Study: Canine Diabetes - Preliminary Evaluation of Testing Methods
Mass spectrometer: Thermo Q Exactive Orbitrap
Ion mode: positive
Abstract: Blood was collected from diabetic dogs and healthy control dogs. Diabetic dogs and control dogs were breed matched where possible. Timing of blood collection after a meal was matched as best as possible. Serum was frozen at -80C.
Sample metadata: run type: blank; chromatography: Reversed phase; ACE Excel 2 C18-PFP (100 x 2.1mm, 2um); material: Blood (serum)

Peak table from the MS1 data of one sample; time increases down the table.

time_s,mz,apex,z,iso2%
4,431.7551,5.3e5,-,-
4,132.0353,4.9e5,-,-
4,166.0972,4.2e5,-,-
4,108.5178,4.0e5,-,-
4,254.9148,3.9e5,-,-
4,105.0420,3.8e5,-,-
4,78.9987,3.5e5,-,-
4,445.7705,3.4e5,-,-
4,165.0905,3.1e5,-,-
4,405.7497,2.9e5,-,-
4,241.8830,2.6e5,-,-
4,145.9541,2.5e5,-,-
4,125.0707,2.1e5,-,-
4,506.3609,2.0e5,-,-
4,444.7642,2.0e5,-,-
4,115.0862,1.9e5,-,-
4,337.1667,1.9e5,-,-
4,103.0502,1.8e5,-,-
4,133.0323,1.7e5,-,-
4,116.5290,1.6e5,-,-
4,165.9826,1.5e5,-,-
4,140.9955,6.5e5,-,-
4,101.5086,6.1e5,-,-
4,77.5002,6.0e5,-,-
4,153.9928,5.6e5,-,-
4,113.5181,5.3e5,-,-
4,91.0083,4.6e5,-,-
4,92.5032,4.5e5,-,-
4,118.0277,4.2e5,-,-
4,188.9779,3.6e5,-,-
4,205.0166,3.5e5,-,-
4,142.9910,3.4e5,-,-
4,228.0069,3.2e5,-,-
4,91.0056,3.2e5,-,-
4,122.9640,3.0e5,-,-
4,70.9911,2.9e5,-,-
4,185.9825,2.4e5,-,-
4,147.9756,2.3e5,-,-
4,122.0964,2.0e5,-,-
4,171.1487,1.8e5,-,-
4,123.0913,1.6e5,-,-
4,79.9965,1.5e5,-,-
4,200.9952,6.4e5,-,-
4,152.9945,6.3e5,-,-
4,168.9874,6.3e5,-,-
4,107.5172,5.9e5,-,-
4,137.9873,5.6e5,-,-
4,87.0041,5.3e5,-,-
4,201.9904,4.9e5,-,-
4,327.9177,4.9e5,-,-
4,196.0164,4.5e5,-,-
4,271.9160,3.9e5,-,-
4,96.5144,3.8e5,-,-
4,286.8912,3.7e5,-,-
4,326.9199,3.7e5,-,-
4,234.9559,3.4e5,-,-
4,108.0152,3.1e5,-,-
4,119.5226,3.0e5,-,-
4,259.8930,2.9e5,-,-
4,138.4949,2.8e5,-,-
4,78.5004,2.6e5,-,-
4,131.9740,2.5e5,-,-
4,164.9940,2.2e5,-,-
4,116.1068,2.2e5,-,-
4,96.9605,2.1e5,-,-
4,140.4880,1.9e5,-,-
4,100.0757,1.9e5,-,-
4,117.5294,1.9e5,-,-
4,142.9774,1.8e5,-,-
4,72.9369,1.4e5,-,-
4,160.9640,1.1e5,-,-
4,136.0752,9.5e4,-,-
4,130.5215,6.5e5,-,-
4,195.9930,5.6e5,-,-
4,116.5240,3.8e5,-,-
4,149.9877,3.6e5,-,-
4,223.9878,3.4e5,1,-
4,126.9718,2.8e5,-,-
4,125.5293,2.7e5,-,-
4,163.4908,1.9e5,-,-
4,108.0228,1.8e5,-,-
4,152.4774,1.7e5,-,-
4,115.9640,1.2e5,-,-
4,193.9296,9.5e4,-,-
4,72.0808,9.5e4,-,-
4,93.0041,9.2e4,-,-
4,82.0193,9.0e4,-,-
5,119.0135,2.9e5,-,-
5,167.9982,2.7e5,-,-
5,75.0553,1.8e5,-,-
5,169.9973,1.5e5,-,-
5,156.9657,1.5e5,-,-
5,86.0964,4.4e5,1,-
5,218.9836,1.0e5,-,-
6,104.1069,5.7e5,-,-
6,211.0020,9.0e4,-,-
7,80.0495,1.1e5,-,-
7,172.9768,1.6e5,-,-
7,84.0444,1.4e5,-,-
7,76.0393,1.2e5,-,-
7,102.0638,1.1e5,-,-
8,97.0396,9.1e4,-,-
8,255.9433,9.0e4,-,-
8,217.9978,8.6e4,-,-
8,185.0229,5.9e5,1,-
9,163.0454,1.9e5,-,-
9,122.0600,1.0e5,-,-
9,113.0596,5.8e5,-,-
9,97.0648,1.9e5,-,-
10,176.9716,4.2e5,-,-
10,99.0804,2.6e5,-,-
10,161.0498,1.3e5,-,-
10,83.0492,1.1e5,-,-
10,71.0492,8.6e4,-,-
10,108.0444,1.4e5,-,-
10,85.0284,2.2e5,-,-
10,109.1011,1.8e5,-,-
10,112.0392,1.4e5,-,-
11,116.0785,1.8e5,-,-
11,130.0862,1.3e5,-,-
11,111.0804,3.2e5,-,-
11,86.0600,1.9e5,-,-
11,88.0757,4.3e5,-,-
11,85.0648,2.7e5,-,-
11,91.5423,9.8e4,-,-
11,94.0054,5.5e5,-,-
11,96.0025,1.9e5,-,-
11,115.0501,1.4e5,-,-
12,114.0549,3.3e5,-,-
12,125.0960,3.2e5,-,-
12,186.9559,2.7e5,-,-
12,113.0960,2.5e5,-,-
12,116.0705,2.3e5,-,-
12,171.1377,1.4e5,-,-
12,81.0699,1.1e5,-,-
12,200.9952,6.3e5,-,-
12,143.1064,5.4e5,-,-
12,141.1272,9.2e4,-,-
13,139.1116,1.6e5,-,-
13,117.0545,2.5e5,-,-
13,88.0393,2.4e5,-,-
13,125.0597,1.6e5,-,-
13,102.0548,2.9e5,-,-
13,157.1221,2.6e5,-,-
13,127.1116,2.5e5,-,-
13,128.0704,1.9e5,-,-
13,139.0753,1.5e5,-,-
13,157.0857,1.5e5,-,-
13,131.0701,1.3e5,-,-
13,149.0359,1.1e5,-,-
13,95.0855,1.0e5,-,-
13,143.0701,1.7e5,-,-
13,126.0549,8.8e4,-,-
13,153.1271,8.7e4,-,-
14,141.0908,2.7e5,-,-
15,127.0753,3.5e5,-,-
15,111.0439,1.6e5,-,-
15,145.9538,1.1e5,-,-
15,130.0497,1.1e5,-,-
15,107.0490,8.7e4,-,-
15,153.0908,9.6e4,-,-
15,99.0441,3.3e5,-,-
16,142.9615,1.2e5,-,-
16,115.0389,1.8e5,-,-
16,155.1064,1.2e5,-,-
16,120.0555,1.2e5,-,-
17,100.0392,2.1e5,-,-
17,127.0389,8.9e4,-,-
18,103.0389,1.4e5,-,-
18,129.0547,2.3e5,-,-
19,177.9794,3.5e5,-,-
19,157.9928,8.7e4,-,-
19,118.0499,9.6e4,-,-
20,142.9616,1.2e5,-,-
20,163.9645,9.9e4,-,-
21,161.9689,1.8e5,-,-
23,142.9616,1.3e5,-,-
23,116.0525,1.2e5,-,-
23,120.0766,1.7e5,-,-
23,200.9719,8.8e4,-,-
24,104.0341,1.2e5,-,-
28,142.9616,1.2e5,-,-
29,167.9767,8.6e4,-,-
31,149.9401,1.1e5,-,-
33,136.9530,6.4e5,-,-
33,135.9452,1.9e5,-,-
34,97.9684,9.9e4,-,-
34,164.9478,9.6e4,-,-
34,139.9820,5.9e5,-,-
34,139.9631,4.2e5,-,-
34,161.0498,5.5e5,1,-
34,116.9661,1.9e5,-,-
34,247.9426,1.0e5,-,-
34,166.0287,3.1e5,-,-
34,121.0268,1.3e5,-,-
34,179.0603,1.3e5,-,-
34,100.9315,1.0e5,-,-
34,89.0346,2.0e5,-,-
34,149.0219,1.0e5,-,-
35,134.0028,2.1e5,-,-
